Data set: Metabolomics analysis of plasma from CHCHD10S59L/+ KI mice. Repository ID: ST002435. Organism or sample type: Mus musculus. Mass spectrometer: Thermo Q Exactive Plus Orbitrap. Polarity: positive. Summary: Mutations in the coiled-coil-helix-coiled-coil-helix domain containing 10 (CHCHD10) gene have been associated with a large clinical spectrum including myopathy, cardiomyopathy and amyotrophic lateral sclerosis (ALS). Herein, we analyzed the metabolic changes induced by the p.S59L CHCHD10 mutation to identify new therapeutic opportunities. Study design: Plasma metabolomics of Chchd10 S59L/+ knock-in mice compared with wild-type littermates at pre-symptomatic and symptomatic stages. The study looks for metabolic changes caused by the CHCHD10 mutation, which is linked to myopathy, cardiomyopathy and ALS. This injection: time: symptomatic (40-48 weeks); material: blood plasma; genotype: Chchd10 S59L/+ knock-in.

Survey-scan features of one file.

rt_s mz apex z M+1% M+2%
95 85.066 4.1e5 - - -
95 181.061 3.9e5 - - -
95 136.076 3.7e5 - - -
95 184.097 1.9e6 - - -
95 167.071 7.1e5 - - -
95 295.109 4.4e5 - - -
95 100.076 1.4e6 - - -
95 389.138 6.6e5 - - -
96 239.140 6.5e5 - - -
96 260.150 7.6e5 - - -
96 158.082 1.8e6 - - -
96 139.988 5.7e5 - - -
97 256.092 1.4e6 1 16 -
97 384.287 1.3e6 - - -
97 225.113 6.2e5 - - -
97 342.276 5.2e5 - - -
97 270.171 4.7e5 - - -
97 243.143 4.5e5 - - -
97 490.819 3.8e5 - - -
97 372.287 1.7e6 - - -
97 267.135 6.3e5 - - -
97 207.102 3.9e5 - - -
97 224.129 9.7e5 - - -
97 83.050 6.7e5 - - -
97 97.040 6.7e5 - - -
97 326.217 1.1e6 - - -
97 129.091 6.6e5 - - -
97 309.191 5.3e5 - - -
97 600.470 4.2e5 - - -
97 222.113 3.6e5 - - -
98 207.058 7.8e5 - - -
98 379.222 6.0e5 - - -
98 125.016 5.7e5 - - -
98 224.084 2.2e6 - - -
98 111.081 1.0e6 - - -
98 251.150 5.9e5 - - -
98 146.118 2.1e6 - - -
98 152.107 1.2e6 - - -
98 128.107 1.1e6 - - -
98 267.181 4.4e5 - - -
98 298.222 1.3e6 - - -
98 454.365 1.3e6 - - -
98 375.179 1.1e6 - - -
98 575.307 4.6e5 - - -
98 359.245 3.6e5 - - -
99 337.213 1.0e6 - - -
99 283.202 9.1e5 - - -
99 338.245 7.5e5 - - -
99 226.081 7.0e5 - - -
99 370.271 3.7e5 - - -
99 153.091 2.4e6 1 11 -
99 135.081 2.1e6 1 12 -
99 240.160 1.1e6 1 16 -
99 138.128 8.9e5 - - -
99 156.139 8.8e5 - - -
99 255.171 7.6e5 - - -
99 397.161 6.3e5 - - -
99 174.055 5.4e5 - - -
99 166.123 4.5e5 - - -
99 358.271 4.4e5 - - -
99 308.187 4.2e5 - - -
99 288.196 4.0e5 - - -
99 373.235 3.6e5 - - -
99 313.213 2.4e6 1 16 -
99 386.303 2.0e6 1 24 -
99 321.218 1.4e6 1 21 -
99 295.203 1.0e6 - - -
99 237.160 1.0e6 - - -
99 402.298 9.4e5 1 27 -
99 289.181 8.4e5 - - -
99 225.160 5.2e5 - - -
99 158.154 5.2e5 - - -
99 225.088 5.1e5 - - -
99 335.197 2.1e6 1 19 -
99 340.213 9.3e5 - - -
99 311.198 7.4e5 - - -
99 227.212 6.3e5 - - -
99 359.255 5.1e5 - - -
99 200.140 4.1e5 - - -
99 436.282 3.8e5 - - -
100 464.350 1.1e6 1 33 -
100 305.223 1.0e6 - - -
100 468.381 5.7e5 - - -
100 157.134 5.3e5 - - -
100 139.112 5.2e5 - - -
100 142.159 4.1e5 - - -
100 270.218 4.0e5 - - -
100 333.149 4.7e5 - - -
100 158.060 3.8e5 - - -
100 494.360 7.0e5 1 30 -
100 287.161 6.7e5 - - -
101 251.078 1.5e6 - - -
101 132.045 3.7e5 - - -
101 245.078 2.1e6 1 11 -
101 96.009 6.0e5 - - -
101 815.579 5.8e5 1 62 -
101 315.229 4.6e5 - - -
101 133.050 4.3e5 - - -
101 211.097 4.2e5 - - -
101 175.076 4.0e5 - - -
101 210.113 1.6e6 1 13 -
101 175.087 1.6e6 - - -
101 436.162 1.2e6 1 36 -
101 247.108 1.0e6 1 18 -
101 192.069 9.3e5 - - -
101 193.086 3.7e5 - - -
101 347.125 3.7e5 - - -
101 176.038 8.8e5 - - -
101 252.160 8.1e5 - - -
101 134.027 4.1e5 - - -
101 184.047 4.0e5 - - -
102 71.050 8.6e5 - - -
102 228.124 2.2e6 1 13 -
102 343.224 1.0e6 - - -
102 215.176 9.3e5 - - -
102 223.145 5.9e5 - - -
102 129.066 5.6e5 - - -
102 132.066 5.5e5 - - -
102 204.124 8.7e5 - - -
102 351.193 7.9e5 - - -
102 244.155 5.4e5 - - -
102 251.091 5.0e5 - - -
102 199.145 5.0e5 - - -
102 130.160 4.6e5 - - -
102 124.053 4.1e5 - - -
102 114.056 8.7e5 - - -
102 165.091 6.9e5 - - -
102 162.055 6.7e5 - - -
102 147.081 4.4e5 - - -
102 120.012 3.9e5 - - -
102 130.050 3.7e5 - - -
103 136.062 2.6e6 1 8 -
103 188.075 1.5e6 1 14 -
103 246.134 1.0e6 - - -
103 381.213 1.2e6 1 20 -
103 102.056 5.3e5 - - -
103 356.228 5.2e5 - - -
103 120.102 3.9e5 - - -
104 116.046 2.4e6 - - -
104 355.224 2.4e6 - - -
104 218.139 7.8e5 - - -
104 259.109 1.7e6 1 21 -
104 151.006 1.0e6 - - -
104 297.146 6.9e5 1 17 -
104 216.124 6.7e5 - - -
104 223.028 3.6e5 - - -
105 123.081 1.2e6 1 13 -
105 168.102 1.1e6 1 11 -
105 151.076 9.4e5 - - -
105 447.094 3.6e5 - - -
105 138.092 4.2e5 - - -
106 242.187 4.2e5 - - -
106 134.064 3.7e5 - - -
106 316.140 3.7e5 - - -
106 153.041 1.7e6 1 8 -
106 187.145 1.4e6 1 12 -
106 187.116 4.8e5 - - -
107 97.066 2.6e6 1 6 -
107 151.097 1.3e6 - - -
107 157.086 1.3e6 - - -
107 199.181 1.0e6 - - -
107 231.106 7.1e5 1 15 -
107 150.128 4.9e5 - - -
107 485.291 4.6e5 1 37 -
108 100.076 1.3e6 - - -
109 162.076 1.4e6 1 8 -
109 273.145 1.1e6 - - -
109 279.135 1.0e6 1 17 -
109 126.055 4.6e5 - - -
109 266.114 5.9e5 - - -
109 263.122 4.5e5 - - -
109 759.517 1.1e6 1 55 -
110 745.500 3.5e5 - - -
111 449.216 4.2e5 1 21 33
113 519.490 3.7e5 1 39 -
113 93.045 3.7e5 - - -
113 328.386 3.6e5 - - -
113 296.259 2.3e6 1 18 -
113 311.234 7.8e5 - - -
113 485.291 6.6e5 - - -
113 294.244 4.0e5 - - -
114 195.123 2.2e6 1 10 -
114 220.097 1.4e6 1 16 -
114 102.067 1.0e6 - - -
115 296.259 1.4e6 - - -
115 311.234 6.9e5 - - -
115 104.108 6.4e5 - - -
115 467.274 6.0e5 1 32 -
115 223.053 5.4e5 1 16 -
115 485.291 5.0e5 - - -
115 86.097 4.8e5 - - -
115 113.035 3.9e5 - - -
115 210.161 3.6e5 - - -
115 444.058 2.6e6 - - -
115 336.054 1.7e6 - - -
115 283.051 6.1e5 - - -
115 389.058 4.4e5 - - -
115 62.038 1.1e6 - - -
115 62.044 1.5e6 - - -
115 173.067 8.0e5 - - -
116 713.070 2.2e6 1 16 77
116 711.073 1.9e6 - - -
116 497.061 1.6e6 - - -
116 342.045 1.3e6 - - -
116 285.048 1.1e6 - - -
116 717.064 1.0e6 1 9 -
116 503.053 7.7e5 - - -
116 395.049 5.5e5 - - -
116 495.064 5.5e5 - - -
116 448.052 2.0e6 - - -
116 499.058 1.9e6 - - -
116 501.055 1.5e6 - - -
116 442.061 1.1e6 - - -
116 709.076 8.9e5 - - -
116 450.049 7.8e5 - - -
116 130.062 5.5e5 - - -
116 181.038 4.4e5 - - -
117 172.097 1.3e6 - - -
117 332.332 1.7e6 1 26 -
117 391.055 9.7e5 - - -
117 287.045 6.4e5 - - -
117 719.061 3.9e5 - - -
117 179.041 1.5e6 - - -
117 177.044 1.4e6 - - -
117 393.052 9.9e5 - - -
118 485.291 5.6e5 - - -
118 359.216 3.8e5 1 25 -
118 375.248 5.2e5 - - -
119 97.029 6.0e5 - - -
119 85.029 9.2e5 - - -
119 210.063 4.0e5 - - -
119 184.047 3.7e5 - - -
119 145.050 8.9e5 - - -
119 212.113 8.6e5 - - -
119 141.041 5.8e5 - - -
119 163.061 3.9e5 - - -
119 464.284 3.6e5 1 36 -
120 226.144 2.0e6 - - -
120 191.107 1.3e6 1 12 -
120 270.171 5.4e5 - - -
120 138.055 5.2e5 - - -
120 209.056 2.5e6 1 8 -
120 245.077 2.4e6 1 10 -
120 236.092 2.4e6 1 13 -
120 286.177 1.4e6 1 14 -
120 320.138 1.0e6 - - -
120 434.268 8.4e5 1 26 -
120 179.045 6.6e5 - - -
120 121.029 6.3e5 - - -
120 134.060 5.0e5 - - -
120 209.118 3.6e5 - - -
120 410.268 1.2e6 1 19 -
120 259.166 1.1e6 1 14 -
120 393.241 7.4e5 1 19 -
120 121.040 2.4e6 1 6 -
120 285.084 1.6e6 - - -
120 431.099 1.3e6 1 29 -
120 283.176 9.3e5 1 15 -
120 253.094 8.0e5 - - -
120 270.120 7.1e5 - - -
120 263.103 5.3e5 - - -
120 204.087 4.7e5 - - -
120 255.098 4.6e5 - - -
120 315.095 4.4e5 - - -
120 258.171 4.3e5 - - -
120 162.055 4.1e5 - - -
120 264.108 3.9e5 - - -
121 185.165 6.2e5 - - -
121 309.218 5.0e5 - - -
121 127.039 4.6e5 - - -
121 357.239 1.3e6 1 16 -
121 432.124 1.0e6 - - -
121 655.500 8.2e5 1 44 -
121 402.133 7.2e5 - - -
121 438.298 7.0e5 - - -
121 422.155 5.2e5 - - -
121 337.233 4.6e5 - - -
121 319.203 4.4e5 - - -
121 456.308 4.4e5 - - -
121 291.244 4.1e5 - - -
121 245.150 3.6e5 - - -
121 231.171 1.0e6 1 14 -
121 476.349 4.8e5 1 32 -
122 119.086 1.6e6 - - -
122 321.218 8.2e5 1 27 -
122 431.131 6.6e5 - - -
122 173.157 4.1e5 - - -
122 233.150 4.0e5 - - -
122 136.014 4.0e5 - - -
122 329.244 3.9e5 - - -
122 340.260 3.7e5 - - -
122 240.171 2.0e6 1 13 -
122 264.040 2.0e6 1 8 -
122 336.229 1.7e6 - - -
122 126.128 1.1e6 - - -
122 173.118 8.2e5 - - -
122 216.087 5.2e5 - - -
122 272.197 4.5e5 - - -
123 137.046 7.6e5 - - -
123 221.034 6.9e5 - - -
123 247.100 4.3e5 - - -
123 339.229 2.6e6 1 19 -
123 139.123 1.9e6 - - -
123 530.349 1.6e6 1 30 -
123 104.108 1.5e6 - - -
123 370.307 1.5e6 - - -
123 188.129 1.4e6 - - -
123 323.234 1.4e6 1 22 -
123 341.317 1.4e6 - - -
123 294.244 1.2e6 - - -
123 298.275 1.1e6 - - -
123 310.238 1.1e6 - - -
123 124.113 1.0e6 - - -
123 111.092 1.0e6 - - -
123 338.342 9.8e5 - - -
123 327.229 9.6e5 - - -
123 167.155 9.5e5 - - -
123 341.244 9.4e5 - - -
123 156.102 8.5e5 - - -
123 86.097 8.4e5 - - -
123 227.176 8.2e5 - - -
123 308.223 7.6e5 - - -
123 152.107 6.8e5 - - -
123 125.097 6.8e5 - - -
123 236.084 6.1e5 - - -
123 324.265 5.9e5 - - -
123 403.206 5.7e5 - - -
123 231.105 5.7e5 - - -
123 135.081 5.4e5 - - -
123 143.082 5.3e5 - - -
123 111.081 5.1e5 - - -
123 257.267 4.6e5 - - -
123 297.218 4.2e5 - - -
123 72.045 3.8e5 - - -
123 156.110 3.8e5 - - -
123 153.139 3.8e5 - - -
124 367.271 2.7e6 1 22 -
124 427.304 7.4e5 - - -
124 110.105 5.9e5 - - -
124 180.102 2.2e6 - - -
124 136.112 2.2e6 - - -
124 236.138 1.2e6 - - -
124 270.122 9.3e5 - - -
124 252.112 5.9e5 - - -
124 210.090 5.9e5 - - -
124 133.076 5.6e5 - - -
124 306.122 3.8e5 - - -
124 311.234 2.4e6 - - -
124 485.291 2.2e6 1 30 -
124 104.108 1.6e6 - - -
124 284.296 1.5e6 - - -
124 530.349 1.5e6 - - -
124 139.123 1.4e6 - - -
124 142.123 1.4e6 - - -
124 294.244 1.4e6 - - -
124 188.129 1.3e6 - - -
124 298.275 1.2e6 - - -
124 124.113 1.1e6 - - -
124 341.317 1.1e6 - - -
124 338.343 1.1e6 - - -
124 118.066 9.9e5 - - -
124 279.233 9.5e5 - - -
124 310.239 9.1e5 - - -
124 369.353 8.6e5 - - -
124 210.161 7.7e5 - - -
124 107.086 6.7e5 - - -
124 67.055 6.0e5 - - -
124 153.091 5.6e5 - - -
124 263.238 4.7e5 - - -
124 252.160 4.5e5 - - -
124 279.138 4.3e5 - - -
124 91.055 3.8e5 - - -
124 133.102 3.5e5 - - -
125 259.130 1.0e6 1 14 -
125 172.147 9.9e5 - - -
125 216.162 3.9e5 - - -
125 238.100 3.8e5 - - -
125 125.060 3.7e5 - - -
125 471.269 1.1e6 1 32 -
125 200.184 5.0e5 - - -
125 162.092 3.8e5 - - -
125 198.113 3.7e5 - - -
125 88.076 1.7e6 - - -
125 212.129 7.7e5 - - -
125 223.989 5.8e5 - - -
125 138.100 4.1e5 - - -
126 254.148 1.4e6 1 13 -
126 215.153 8.9e5 - - -
126 177.091 7.0e5 - - -
126 173.157 5.6e5 - - -
126 449.286 3.8e5 - - -
126 189.058 3.6e5 - - -
126 158.154 8.3e5 - - -
126 272.161 6.5e5 - - -
127 194.115 1.0e6 - - -
127 129.066 8.8e5 - - -
127 533.327 8.7e5 1 24 -
127 163.076 6.6e5 - - -
127 498.290 4.9e5 - - -
127 516.300 3.9e5 - - -
